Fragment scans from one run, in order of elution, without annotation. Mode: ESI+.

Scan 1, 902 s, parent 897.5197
(331.2086,100);(263.1928,98);(137.1230,87);(407.2169,86);(129.1577,66);(179.1551,62);(363.2314,55);(391.2602,49);(139.1377,46);(123.1497,46);(375.1942,45);(897.5178,36);(109.1410,29);(281.2000,29);(183.1125,27);(409.2686,25);(439.2411,25);(751.4235,24);(153.1120,23);(689.4255,22);(149.1545,22);(471.2655,22)

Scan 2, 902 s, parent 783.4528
(263.1925,100);(137.1226,72);(331.2086,35);(783.4481,35);(123.1494,30);(721.4503,29);(179.1554,28);(139.1377,23);(407.2165,22);(149.1543,21);(153.1118,20);(363.2319,19);(99.1253,19);(657.3943,19);(625.3745,18);(125.1641,18);(151.1332,17);(523.4761,17);(689.4241,15);(135.1441,12);(245.1856,12);(593.3485,12)

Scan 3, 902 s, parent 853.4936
(319.2101,100);(263.1929,77);(129.1575,76);(179.1545,35);(193.1670,34);(853.4886,32);(391.2600,31);(127.1429,26);(123.1491,24);(281.2002,23);(301.2030,23);(109.1409,23);(363.1960,21);(707.3968,20);(613.3727,18);(149.1540,17);(725.4048,17);(125.1279,16);(445.2493,15);(351.2321,15);(95.1328,15);(245.1865,14)

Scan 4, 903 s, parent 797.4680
(277.2057,100);(797.4641,52);(137.1227,29);(149.1546,26);(125.1639,25);(233.1883,16);(407.2165,14);(735.4649,13);(179.1551,12);(153.1111,11);(99.1257,10);(363.2323,10);(151.1332,9);(139.1378,9);(347.2383,9);(163.1287,8);(765.4407,7);(259.1985,7);(671.4139,7);(217.1969,6);(247.1654,6);(113.1334,6)

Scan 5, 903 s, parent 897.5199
(331.2088,100);(407.2167,97);(263.1928,91);(137.1229,88);(129.1576,68);(179.1550,63);(363.2312,57);(391.2597,52);(123.1498,48);(375.1938,48);(139.1376,45);(897.5176,41);(409.2678,29);(439.2404,29);(109.1409,28);(281.2001,27);(751.4241,27);(153.1117,25);(471.2653,25);(183.1124,25);(689.4247,24);(657.3989,23)

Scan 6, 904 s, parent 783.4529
(263.1926,100);(137.1227,66);(331.2090,34);(721.4498,29);(783.4487,29);(123.1499,28);(179.1553,27);(139.1378,24);(407.2174,21);(149.1542,21);(153.1113,19);(99.1259,19);(363.2314,18);(125.1642,18);(689.4233,16);(151.1336,14);(657.3988,14);(135.1442,14);(625.3723,13);(523.4742,13);(247.1654,11);(193.1663,10)

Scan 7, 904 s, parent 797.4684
(277.2062,100);(797.4636,53);(137.1229,32);(149.1543,30);(125.1645,18);(407.2172,16);(233.1883,16);(331.2098,13);(123.1498,11);(735.4668,11);(99.1253,11);(151.1334,10);(153.1120,10);(347.2384,10);(259.1997,9);(139.1378,9);(179.1550,9);(163.1288,8);(363.2322,8);(765.4381,7);(639.3857,6);(671.4148,6)

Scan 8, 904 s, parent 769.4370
(263.1930,100);(137.1228,80);(331.2085,80);(407.2175,67);(179.1552,53);(123.1497,44);(363.2315,38);(139.1382,38);(109.1410,31);(281.1999,29);(375.1951,28);(153.1120,27);(149.1552,25);(235.1667,16);(593.3486,16);(135.1451,15);(191.1514,15);(155.1265,14);(183.1129,14);(625.3708,13);(657.3985,12);(177.1398,11)

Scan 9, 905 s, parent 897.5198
(407.2162,100);(331.2083,94);(263.1924,86);(137.1227,75);(129.1573,56);(179.1547,55);(363.2305,55);(391.2591,50);(375.1935,46);(123.1495,41);(897.5162,40);(139.1375,39);(439.2398,30);(751.4227,28);(409.2679,28);(471.2639,27);(281.2000,27);(689.4244,27);(109.1408,25);(657.3985,25);(625.3730,23);(183.1123,22)

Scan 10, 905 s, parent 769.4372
(263.1927,100);(137.1230,83);(331.2089,76);(179.1543,65);(407.2173,61);(123.1493,51);(363.2318,40);(139.1376,35);(281.2006,30);(149.1540,28);(109.1407,27);(375.1933,24);(153.1113,23);(183.1125,20);(235.1669,20);(191.1511,18);(135.1440,17);(155.1264,15);(593.3496,14);(625.3729,14);(147.1752,11);(177.1411,10)

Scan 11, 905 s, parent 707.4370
(331.2084,100);(263.1925,71);(179.1545,67);(363.2313,58);(137.1227,55);(123.1495,50);(149.1547,34);(139.1379,33);(281.1999,32);(109.1411,29);(593.3486,23);(127.1428,22);(625.3690,19);(135.1445,16);(153.1482,16);(395.2551,16);(657.3976,15);(151.1333,14);(191.1522,12);(167.1584,12);(177.1386,12);(161.1505,11)

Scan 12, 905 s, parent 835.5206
(331.2084,100);(179.1547,75);(137.1227,62);(263.1923,62);(363.2304,57);(129.1576,54);(391.2592,53);(123.1498,41);(139.1376,37);(109.1410,26);(149.1545,25);(657.3975,25);(395.2556,22);(281.2014,21);(625.3693,20);(689.4238,19);(593.3463,17);(245.1850,16);(235.1667,16);(427.2773,15);(125.1643,15);(835.5186,15)

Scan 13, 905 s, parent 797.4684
(277.2058,100);(797.4636,48);(149.1549,31);(137.1225,25);(125.1648,24);(233.1875,15);(153.1117,13);(179.1553,10);(407.2171,10);(99.1254,10);(139.1363,8);(347.2388,8);(671.4120,8);(183.1109,6);(163.1295,6);(113.1330,5);(193.1655,4)

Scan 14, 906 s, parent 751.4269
(263.1924,100);(137.1226,33);(331.2091,30);(407.2165,22);(139.1377,22);(179.1545,18);(123.1497,16);(375.1926,15);(149.1542,14);(669.3604,8);(191.1521,7);(245.1848,6);(439.2407,5);(159.1707,5);(177.1395,5)

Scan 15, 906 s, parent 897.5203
(407.2163,100);(331.2089,96);(263.1927,91);(137.1229,81);(129.1576,61);(179.1550,56);(363.2308,56);(391.2596,53);(375.1941,46);(123.1496,44);(897.5192,41);(139.1378,39);(439.2406,30);(409.2685,30);(751.4246,28);(689.4252,28);(471.2646,28);(281.2002,27);(657.3989,26);(109.1409,25);(183.1125,24);(153.1115,22)

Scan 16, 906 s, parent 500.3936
(172.1261,100);(500.3928,39);(173.1293,12)

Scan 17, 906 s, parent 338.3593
(338.3588,100);(321.3341,21);(303.3268,8);(135.1811,5);(149.1909,3);(170.2044,2);(226.2527,2);(198.2285,2);(139.1744,2);(254.2781,2);(184.2163,2);(163.2018,2)

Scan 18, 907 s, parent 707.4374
(331.2089,100);(179.1549,79);(263.1929,71);(137.1231,59);(363.2314,47);(123.1497,46);(281.1999,29);(149.1544,29);(139.1373,29);(109.1408,27);(593.3468,22);(395.2544,19);(625.3723,17);(135.1443,17);(153.1483,16);(127.1435,15);(657.3994,13);(151.1691,13);(175.1615,12);(191.1525,12);(689.4208,12);(161.1502,12)

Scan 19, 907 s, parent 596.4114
(596.4094,100);(578.4005,25);(212.1463,24);(156.1369,23);(196.1551,21);(210.1674,14);(172.1267,12);(174.1406,11);(226.1587,11);(322.2004,9);(145.1613,6);(182.1448,6);(208.1523,5);(560.3928,5);(168.1332,4);(133.1654,4);(358.2323,3);(185.1787,3)

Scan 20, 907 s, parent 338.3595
(338.3592,100);(321.3347,19);(303.3269,8);(135.1809,5);(149.1910,3);(142.1839,2);(125.1643,2);(212.2408,2);(198.2282,2);(139.1745,2);(254.2781,2);(184.2162,2);(170.2050,2);(156.1939,2);(268.2914,2);(226.2524,2);(240.2661,2);(163.2021,1);(282.3045,1);(153.1842,1);(296.3197,1)

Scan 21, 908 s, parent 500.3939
(172.1263,100);(500.3933,56);(173.1295,15)

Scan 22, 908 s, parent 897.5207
(407.2168,100);(331.2090,97);(263.1930,93);(137.1228,82);(129.1575,62);(363.2314,59);(179.1549,56);(391.2598,53);(123.1497,45);(375.1943,45);(897.5180,43);(139.1377,39);(409.2684,30);(439.2411,29);(471.2655,28);(281.2005,28);(751.4257,27);(109.1408,26);(689.4254,26);(657.3994,24);(183.1122,24);(153.1116,24)

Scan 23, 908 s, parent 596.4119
(596.4103,100);(212.1464,34);(156.1369,25);(196.1560,24);(578.3997,23);(210.1679,16);(226.1591,13);(172.1266,13);(322.1996,11);(182.1433,7);(145.1610,7);(119.1564,6);(133.1667,6);(168.1329,6);(208.1540,6);(194.1424,5)

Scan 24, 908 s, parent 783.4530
(263.1925,100);(137.1227,61);(331.2090,38);(783.4500,31);(721.4503,29);(123.1496,26);(109.1407,25);(407.2166,25);(179.1549,24);(139.1374,22);(363.2315,20);(153.1116,19);(149.1544,18);(657.3998,18);(625.3738,18);(593.3485,17);(99.1254,16);(125.1641,15);(151.1330,15);(689.4249,14);(333.2238,12);(135.1444,12)

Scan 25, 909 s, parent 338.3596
(338.3593,100);(321.3348,20);(303.3269,8);(135.1809,4);(149.1910,3);(125.1646,2);(142.1838,2);(184.2165,2);(254.2782,2);(240.2653,2);(212.2402,2);(139.1738,2);(198.2285,2);(226.2532,2);(156.1947,2);(163.2015,2);(268.2920,2);(170.2052,2);(282.3044,1);(153.1841,1);(177.2129,1);(191.2243,1)

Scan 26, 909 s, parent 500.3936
(172.1263,100);(500.3934,36);(173.1293,12)

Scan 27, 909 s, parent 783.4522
(263.1924,100);(137.1227,60);(331.2086,38);(721.4506,31);(783.4501,30);(407.2163,26);(179.1547,25);(123.1495,24);(109.1407,23);(363.2309,20);(139.1374,20);(657.3988,19);(625.3744,19);(593.3480,19);(153.1115,18);(149.1544,17);(99.1255,15);(689.4258,15);(151.1331,14);(125.1641,14);(319.2102,12);(333.2230,12)

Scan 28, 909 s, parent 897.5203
(263.1933,100);(331.2085,98);(137.1229,95);(407.2175,88);(129.1574,72);(179.1553,67);(363.2316,49);(123.1494,49);(897.5164,48);(375.1946,46);(139.1377,45);(391.2599,42);(109.1411,31);(183.1128,30);(751.4241,29);(281.1993,27);(409.2690,25);(153.1118,25);(439.2411,24);(149.1545,23);(125.1644,22);(689.4229,20)

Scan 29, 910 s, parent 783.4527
(263.1920,100);(137.1226,64);(331.2079,38);(721.4491,34);(783.4483,33);(407.2159,27);(123.1494,26);(109.1407,26);(179.1549,26);(625.3724,23);(657.3981,21);(139.1375,21);(363.2302,20);(153.1112,20);(593.3470,19);(149.1542,18);(99.1255,18);(689.4235,17);(264.1953,16);(125.1642,16);(151.1328,15);(319.2097,14)

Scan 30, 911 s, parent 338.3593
(338.3581,100);(321.3333,19);(303.3260,9);(135.1804,5);(149.1905,4);(125.1641,3);(156.1931,2);(240.2648,2);(198.2279,2);(254.2783,2);(184.2148,2);(139.1736,2);(170.2049,2)

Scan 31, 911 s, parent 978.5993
(978.5947,100);(951.5230,96);(263.1923,85);(889.5233,74);(331.2081,56);(921.5506,54);(916.5952,27);(137.1226,22);(375.1929,14);(179.1550,13);(129.1573,13);(946.5687,11);(139.1378,10);(247.1643,9);(123.1493,9);(109.1407,8);(363.2307,8);(235.1671,6);(407.2167,6);(593.3488,6);(625.3731,5);(383.2549,5)

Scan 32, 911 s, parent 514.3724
(514.3703,100);(212.1462,35);(156.1366,19);(196.1552,17);(172.1261,11);(496.3601,11);(174.1425,9)

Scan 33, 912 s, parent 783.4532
(263.1923,100);(137.1228,63);(331.2084,39);(721.4504,34);(783.4498,33);(407.2162,27);(123.1496,26);(179.1549,26);(109.1408,25);(625.3730,23);(657.3990,23);(139.1376,22);(593.3476,20);(363.2306,20);(153.1116,19);(149.1544,18);(99.1254,18);(689.4244,18);(264.1959,16);(151.1330,15);(125.1643,15);(319.2101,13)

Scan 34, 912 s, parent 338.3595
(338.3580,100);(321.3338,20);(83.1768,13);(97.1836,13);(95.1689,8);(111.1915,8);(107.1620,5);(135.1809,5);(69.1712,5)

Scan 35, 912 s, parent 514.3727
(514.3712,100);(212.1459,35);(196.1564,15);(156.1365,15);(172.1260,14);(174.1411,10);(226.1581,9)

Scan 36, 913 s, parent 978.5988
(951.5240,100);(978.5958,97);(263.1920,83);(889.5237,75);(331.2079,56);(921.5510,50);(916.5944,28);(137.1226,20);(129.1571,15);(179.1551,15);(375.1931,13);(946.5715,12);(363.2315,10);(139.1367,10);(123.1493,10);(247.1634,8);(109.1410,8);(593.3466,7);(235.1672,6);(407.2161,5);(383.2537,5);(625.3722,5)

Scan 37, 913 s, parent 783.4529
(263.1922,100);(137.1226,60);(331.2080,38);(721.4503,34);(783.4497,32);(407.2162,28);(179.1547,25);(123.1495,25);(625.3727,23);(109.1407,23);(139.1375,21);(657.3981,21);(363.2303,20);(593.3474,19);(153.1114,18);(99.1253,18);(149.1543,17);(689.4246,17);(264.1954,17);(125.1643,15);(151.1328,15);(319.2100,12)

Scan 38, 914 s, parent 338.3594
(338.3589,100);(321.3339,19);(135.1812,5);(156.1945,3)

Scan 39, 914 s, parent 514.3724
(514.3704,100);(212.1467,32);(156.1368,12);(172.1262,12);(196.1553,11);(226.1597,9);(182.1439,7);(496.3646,7);(194.1398,6);(145.1611,4)

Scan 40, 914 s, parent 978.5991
(978.5963,100);(951.5250,98);(263.1926,83);(889.5246,75);(331.2083,56);(921.5508,55);(916.5972,30);(137.1226,24);(129.1576,15);(375.1934,13);(946.5683,13);(179.1546,12);(139.1379,11);(123.1493,9);(247.1652,9);(235.1671,8);(363.2314,7);(351.2339,6);(109.1403,6);(593.3497,6);(407.2164,6);(293.1985,5)

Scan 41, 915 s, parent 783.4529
(263.1922,100);(137.1225,67);(331.2077,37);(783.4495,29);(721.4489,29);(179.1546,27);(109.1405,26);(123.1495,25);(407.2162,24);(139.1371,22);(153.1113,22);(149.1542,19);(99.1252,19);(625.3724,19);(363.2310,18);(657.3984,18);(125.1641,16);(593.3473,15);(151.1328,15);(689.4239,15);(319.2099,13);(333.2237,12)

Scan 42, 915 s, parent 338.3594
(338.3581,100);(321.3337,20);(303.3267,9);(135.1806,5);(212.2406,3);(125.1653,3);(142.1844,2);(156.1929,2);(268.2893,2)

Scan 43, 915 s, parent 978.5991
(951.5226,100);(978.5931,84);(889.5234,71);(263.1924,71);(921.5480,56);(331.2081,43);(916.5933,24);(137.1223,22);(129.1574,14);(375.1944,12);(179.1539,12);(123.1493,12);(946.5699,10);(247.1653,7);(363.2302,6);(593.3490,6);(109.1406,5);(235.1656,5);(625.3710,5);(383.2537,5);(407.2149,4);(351.2321,4)

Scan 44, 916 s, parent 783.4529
(263.1916,100);(137.1224,66);(331.2072,34);(721.4472,29);(123.1492,29);(783.4465,28);(179.1547,26);(109.1404,24);(407.2159,22);(139.1371,22);(149.1539,19);(153.1111,19);(363.2297,18);(99.1253,17);(657.3957,17);(151.1323,17);(625.3698,16);(125.1638,16);(689.4221,14);(593.3459,13);(319.2092,13);(193.1660,12)

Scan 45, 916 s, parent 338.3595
(338.3574,100);(321.3330,20);(135.1799,5);(125.1639,3);(142.1832,3);(198.2283,3);(226.2528,2);(170.2023,2);(184.2152,2)

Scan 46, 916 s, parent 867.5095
(333.2234,100);(263.1921,60);(129.1570,56);(193.1657,41);(867.5033,37);(123.1491,31);(141.1519,30);(391.2593,28);(281.1991,27);(627.3879,24);(365.2448,21);(109.1405,20);(377.2076,18);(179.1545,18);(409.2313,17);(659.4114,16);(125.1642,16);(245.1844,15);(721.4125,14);(315.2146,14);(441.2560,13);(219.1751,12)

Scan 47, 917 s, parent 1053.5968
(991.5894,100);(1053.5912,94);(1009.6004,25)

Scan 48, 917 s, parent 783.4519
(263.1918,100);(137.1225,68);(331.2074,35);(123.1491,29);(721.4469,28);(783.4462,28);(179.1544,27);(109.1402,26);(139.1369,22);(153.1110,22);(407.2164,21);(149.1540,21);(363.2305,19);(99.1252,19);(125.1641,19);(657.3967,16);(625.3718,16);(151.1326,15);(319.2090,14);(113.1332,13);(135.1437,12);(689.4220,12)

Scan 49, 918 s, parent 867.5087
(333.2230,100);(129.1568,60);(263.1919,56);(193.1656,37);(867.5030,34);(123.1493,32);(141.1520,30);(391.2585,28);(281.1998,25);(627.3859,23);(365.2456,20);(179.1543,19);(659.4130,18);(377.2084,17);(245.1849,16);(109.1404,16);(409.2304,15);(125.1636,15);(315.2155,14);(721.4119,14);(139.1371,13);(219.1745,13)

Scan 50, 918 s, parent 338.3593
(338.3580,100);(321.3344,17);(83.1765,14);(97.1834,9);(95.1693,8);(114.1645,7);(128.1736,5)

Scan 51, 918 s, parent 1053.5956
(991.5897,100);(1053.5896,91);(1009.6014,23)

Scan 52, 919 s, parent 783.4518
(263.1921,100);(137.1228,77);(331.2081,31);(109.1408,30);(783.4486,30);(123.1496,28);(179.1546,26);(721.4477,25);(153.1114,25);(139.1377,22);(407.2166,21);(99.1257,21);(149.1544,18);(151.1329,18);(125.1641,16);(657.3959,16);(625.3705,15);(363.2307,14);(689.4240,12);(593.3478,12);(193.1662,12);(319.2095,12)

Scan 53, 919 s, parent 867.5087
(333.2236,100);(263.1926,64);(129.1572,61);(193.1666,44);(123.1496,38);(867.5074,38);(141.1525,37);(391.2596,32);(281.2000,27);(627.3876,25);(179.1545,22);(365.2466,20);(377.2091,18);(125.1645,18);(109.1409,17);(739.4208,17);(219.1757,16);(245.1853,16);(659.4126,16);(139.1375,15);(315.2150,15);(441.2563,14)

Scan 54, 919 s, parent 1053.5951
(1053.5922,100);(991.5912,98);(1009.6041,22)

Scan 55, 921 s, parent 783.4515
(263.1924,100);(137.1226,85);(783.4481,34);(123.1493,34);(109.1407,33);(331.2085,31);(179.1546,30);(721.4485,28);(149.1544,28);(139.1374,27);(151.1325,26);(153.1112,24);(99.1251,22);(407.2158,22);(125.1642,21);(657.3987,16);(363.2300,16);(135.1441,15);(625.3719,15);(689.4219,15);(113.1333,14);(245.1857,13)

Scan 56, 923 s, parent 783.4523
(263.1921,100);(137.1227,60);(331.2081,34);(783.4501,34);(721.4489,31);(109.1407,28);(123.1495,28);(139.1372,25);(149.1546,24);(179.1546,24);(407.2162,21);(153.1121,19);(99.1251,19);(625.3737,18);(657.3962,17);(151.1323,16);(363.2313,16);(689.4244,15);(125.1646,14);(193.1669,14);(135.1440,12);(593.3466,12)

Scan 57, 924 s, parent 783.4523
(263.1925,100);(137.1230,67);(783.4486,36);(721.4488,32);(331.2086,32);(123.1496,29);(179.1547,28);(109.1406,25);(153.1114,24);(139.1377,22);(407.2168,22);(149.1545,21);(99.1254,19);(125.1641,18);(151.1331,17);(657.3970,17);(689.4221,15);(625.3710,15);(593.3485,14);(363.2311,14);(135.1448,13);(319.2101,13)

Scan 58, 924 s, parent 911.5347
(345.2222,100);(263.1926,87);(421.2318,85);(377.2450,75);(129.1575,69);(911.5315,61);(151.1329,55);(179.1550,53);(149.1543,48);(391.2598,48);(123.1495,48);(153.1477,45);(137.1227,44);(409.2688,40);(389.2089,32);(281.2002,29);(193.1665,29);(703.4396,29);(765.4399,27);(671.4135,25);(139.1374,24);(453.2553,22)

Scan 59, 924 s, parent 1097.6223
(1097.6188,100);(1035.6191,74);(1053.6296,14);(1079.6111,4);(1017.6049,3)

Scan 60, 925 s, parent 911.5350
(345.2219,100);(263.1920,100);(377.2447,77);(151.1328,71);(129.1572,71);(421.2306,70);(123.1493,65);(179.1547,63);(153.1476,54);(911.5309,49);(391.2589,49);(149.1541,47);(409.2682,41);(137.1225,35);(389.2077,32);(281.2002,29);(193.1662,26);(125.1642,24);(703.4393,22);(849.5301,22);(453.2537,21);(139.1373,21)

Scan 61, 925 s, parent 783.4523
(263.1925,100);(137.1228,63);(179.1551,34);(123.1497,33);(783.4476,30);(151.1328,30);(331.2088,28);(721.4494,28);(149.1544,25);(139.1375,24);(153.1116,21);(125.1642,20);(345.2230,19);(407.2172,18);(363.2303,18);(657.3968,16);(99.1250,14);(689.4213,13);(135.1438,12);(377.2438,12);(625.3743,12);(245.1854,11)

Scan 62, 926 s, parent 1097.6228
(1097.6195,100);(1035.6193,99);(1053.6296,20);(1017.6063,5)

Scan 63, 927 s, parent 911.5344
(345.2219,100);(263.1921,98);(151.1324,92);(123.1495,83);(179.1544,81);(129.1571,78);(377.2443,71);(153.1472,70);(421.2306,57);(911.5294,53);(391.2589,43);(409.2685,40);(149.1539,33);(849.5272,31);(281.1999,30);(137.1223,29);(389.2066,27);(197.1236,24);(703.4369,24);(671.4119,24);(193.1659,23);(249.1793,22)

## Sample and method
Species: Streptomyces sp.
Time: 12 days
Material: culture supernatant and cell pellet extract
Medium: R5A
Method: positive mode LC-MS/MS
Strain: SCSIO 001680 (strain 63)
Title: Streptomyces sp. SCSIO 001680 associated with nudibranch
Repository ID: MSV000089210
